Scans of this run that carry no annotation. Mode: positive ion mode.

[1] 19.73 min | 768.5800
peaks = {184.052: 1.00, 185.049: 0.18, 527.358: 0.08, 186.073: 0.04, 526.346: 0.03, 528.345: 0.02}

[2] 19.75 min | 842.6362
peaks = {784.670: 1.00, 783.606: 0.73, 184.157: 0.27, 701.606: 0.09, 782.645: 0.08, 528.430: 0.05, 810.776: 0.05, 550.386: 0.04, 824.709: 0.04, 504.532: 0.04, 657.490: 0.03, 807.582: 0.02, 659.643: 0.02, 812.667: 0.02}

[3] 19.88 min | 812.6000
peaks = {184.036: 1.00, 185.048: 0.19, 769.564: 0.03, 186.073: 0.03}

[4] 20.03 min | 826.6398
peaks = {767.602: 1.00, 768.772: 0.93, 766.820: 0.42, 462.356: 0.41, 184.136: 0.37, 796.288: 0.17, 643.666: 0.16, 797.388: 0.14, 809.683: 0.13, 807.713: 0.12, 674.167: 0.10, 702.678: 0.10, 570.299: 0.09, 642.945: 0.08, 791.650: 0.07, 808.596: 0.07, 794.231: 0.07, 782.836: 0.07, 773.620: 0.07, 790.761: 0.07, 749.438: 0.06, 671.507: 0.06, 486.275: 0.06, 626.768: 0.06, 691.589: 0.06, 794.896: 0.06, 500.435: 0.05, 775.356: 0.05, 185.219: 0.05, 548.483: 0.05, 520.400: 0.05, 470.674: 0.05, 546.496: 0.05, 764.608: 0.05, 725.720: 0.05, 528.353: 0.05}

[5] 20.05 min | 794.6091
peaks = {735.486: 1.00, 184.043: 0.73, 611.546: 0.15, 794.620: 0.05, 736.356: 0.04}

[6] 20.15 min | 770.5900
peaks = {184.051: 1.00, 185.038: 0.22, 186.079: 0.07}

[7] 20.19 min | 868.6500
peaks = {810.625: 1.00, 809.694: 0.13, 808.605: 0.04, 818.700: 0.03, 490.350: 0.03, 184.057: 0.02}

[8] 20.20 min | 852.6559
peaks = {793.711: 1.00, 735.623: 0.94, 794.771: 0.72, 792.682: 0.47, 834.672: 0.20, 478.490: 0.19, 734.613: 0.13, 283.350: 0.11, 669.575: 0.11, 835.663: 0.08, 820.794: 0.08, 184.219: 0.07, 817.722: 0.07, 832.808: 0.06, 694.122: 0.06, 799.613: 0.06, 512.365: 0.06, 465.480: 0.06, 822.116: 0.05, 554.222: 0.05, 712.640: 0.05, 598.629: 0.05, 702.380: 0.04, 490.537: 0.04, 593.661: 0.04, 521.233: 0.04, 479.367: 0.04, 537.164: 0.04, 711.803: 0.03, 560.402: 0.03, 506.269: 0.03, 816.960: 0.03, 579.640: 0.03, 756.732: 0.03, 592.702: 0.03, 824.841: 0.03}

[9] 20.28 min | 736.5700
peaks = {184.036: 1.00, 185.066: 0.26, 186.063: 0.10}

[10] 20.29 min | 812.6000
peaks = {184.059: 1.00, 185.040: 0.17, 186.120: 0.03}

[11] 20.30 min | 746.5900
peaks = {184.046: 1.00, 703.529: 0.96, 185.045: 0.25, 605.527: 0.14, 623.527: 0.09, 186.047: 0.07, 386.279: 0.06, 481.244: 0.03, 463.271: 0.02}

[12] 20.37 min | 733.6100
peaks = {184.037: 1.00, 185.021: 0.34, 715.703: 0.23, 186.013: 0.13, 609.666: 0.03}

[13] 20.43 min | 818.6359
peaks = {760.712: 1.00, 759.652: 0.26, 184.146: 0.22, 690.191: 0.12, 478.532: 0.07, 676.899: 0.05, 479.430: 0.03, 504.499: 0.03, 758.655: 0.02, 691.177: 0.02}

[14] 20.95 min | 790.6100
peaks = {184.073: 1.00, 186.077: 0.43, 185.077: 0.42, 187.081: 0.09, 124.999: 0.03}

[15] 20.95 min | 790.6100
peaks = {184.058: 1.00, 185.086: 0.47, 186.084: 0.39, 187.082: 0.08, 527.410: 0.02}

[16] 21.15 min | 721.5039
peaks = {184.073: 1.00, 185.077: 0.13, 280.299: 0.13, 551.331: 0.06, 313.141: 0.03, 179.884: 0.03, 201.074: 0.03, 661.353: 0.03, 418.705: 0.03, 156.927: 0.03, 109.892: 0.03, 471.385: 0.03, 275.952: 0.03, 497.674: 0.02}

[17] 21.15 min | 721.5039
peaks = {184.094: 1.00, 703.603: 0.18, 185.131: 0.15, 575.667: 0.15, 597.568: 0.13, 580.460: 0.12, 661.574: 0.12, 663.524: 0.11, 507.422: 0.11, 704.614: 0.11, 280.310: 0.11, 665.038: 0.10, 281.235: 0.07, 579.574: 0.06, 551.446: 0.06, 683.412: 0.06, 233.216: 0.05, 591.502: 0.05, 596.677: 0.05, 283.293: 0.05, 421.196: 0.05, 598.624: 0.04, 647.173: 0.04, 662.269: 0.04, 515.452: 0.04, 607.481: 0.04, 675.453: 0.04, 263.201: 0.04, 603.368: 0.04, 398.343: 0.04, 282.099: 0.04, 478.659: 0.04, 297.713: 0.03, 425.809: 0.03, 588.668: 0.03, 199.029: 0.03}

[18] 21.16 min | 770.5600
peaks = {184.073: 1.00, 629.540: 0.23, 342.308: 0.11, 146.981: 0.10, 341.305: 0.07, 587.501: 0.07, 343.310: 0.06, 565.515: 0.05, 711.489: 0.03, 628.536: 0.03, 185.077: 0.03, 125.000: 0.02, 95.085: 0.02}

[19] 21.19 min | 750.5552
peaks = {184.073: 1.00, 185.077: 0.25, 146.982: 0.16, 387.288: 0.10, 186.077: 0.09, 626.519: 0.05, 604.536: 0.04, 124.999: 0.03}

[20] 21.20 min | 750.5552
peaks = {184.082: 1.00, 625.627: 0.89, 626.618: 0.85, 364.281: 0.41, 390.331: 0.21, 185.172: 0.21, 707.621: 0.13, 732.675: 0.13, 387.392: 0.13, 663.559: 0.11, 706.613: 0.10, 392.453: 0.05, 651.658: 0.05, 603.697: 0.05, 609.640: 0.05, 186.166: 0.04, 604.685: 0.03, 361.360: 0.03, 608.719: 0.02}

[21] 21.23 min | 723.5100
peaks = {664.547: 1.00, 663.604: 0.49, 599.600: 0.37, 625.736: 0.32, 705.497: 0.28, 706.605: 0.20, 184.110: 0.13, 598.655: 0.08, 603.770: 0.08, 185.080: 0.06, 665.475: 0.06, 715.011: 0.05, 607.621: 0.05, 582.741: 0.04, 662.604: 0.04, 576.534: 0.04, 651.510: 0.03, 609.356: 0.03, 291.342: 0.03, 593.375: 0.03, 608.569: 0.03, 577.407: 0.03, 187.110: 0.02, 635.569: 0.02, 186.196: 0.02, 409.244: 0.02, 479.341: 0.02, 419.149: 0.02, 463.514: 0.02, 465.344: 0.02}

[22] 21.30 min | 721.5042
peaks = {184.073: 1.00, 185.077: 0.30, 186.077: 0.18, 124.999: 0.02}

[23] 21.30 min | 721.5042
peaks = {184.043: 1.00, 185.122: 0.28, 186.162: 0.15, 480.442: 0.11, 597.632: 0.09, 703.753: 0.07, 481.475: 0.06, 479.275: 0.06, 283.341: 0.06, 482.435: 0.04, 187.099: 0.04, 665.409: 0.03, 686.379: 0.03, 620.431: 0.03, 478.247: 0.03, 605.386: 0.03, 424.331: 0.02, 461.419: 0.02}

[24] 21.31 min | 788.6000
peaks = {184.035: 1.00, 185.040: 0.18, 186.047: 0.02}

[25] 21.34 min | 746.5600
peaks = {605.584: 1.00, 184.056: 0.89, 604.686: 0.16, 185.033: 0.13, 603.578: 0.11, 728.716: 0.08, 727.620: 0.03}

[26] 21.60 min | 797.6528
peaks = {184.041: 1.00, 779.733: 0.14, 737.610: 0.06, 185.049: 0.05, 738.708: 0.04, 186.060: 0.03}

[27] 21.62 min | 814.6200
peaks = {184.044: 1.00, 185.026: 0.18, 771.494: 0.08, 186.071: 0.03}

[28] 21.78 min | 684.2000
peaks = {429.088: 1.00, 341.017: 0.91, 355.069: 0.89, 359.028: 0.69, 221.084: 0.44, 225.043: 0.23, 149.045: 0.21, 281.051: 0.16, 239.094: 0.14, 400.984: 0.13, 299.061: 0.12, 285.009: 0.12, 475.002: 0.09, 266.284: 0.08, 295.102: 0.07, 207.032: 0.07, 266.999: 0.06, 489.055: 0.06, 223.063: 0.06, 147.065: 0.05, 415.036: 0.05, 418.995: 0.04, 337.274: 0.03, 167.055: 0.02}

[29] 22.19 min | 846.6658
peaks = {184.073: 1.00, 787.566: 0.20, 146.981: 0.20, 663.571: 0.17, 273.088: 0.07, 185.076: 0.07, 381.972: 0.07, 419.104: 0.07, 621.113: 0.06, 580.857: 0.06, 124.019: 0.05}

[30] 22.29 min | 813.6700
peaks = {184.053: 1.00, 185.100: 0.22, 795.748: 0.17, 794.786: 0.10, 186.081: 0.05}

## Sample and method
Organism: Homo sapiens
Acquired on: LTQ Velos ETD
This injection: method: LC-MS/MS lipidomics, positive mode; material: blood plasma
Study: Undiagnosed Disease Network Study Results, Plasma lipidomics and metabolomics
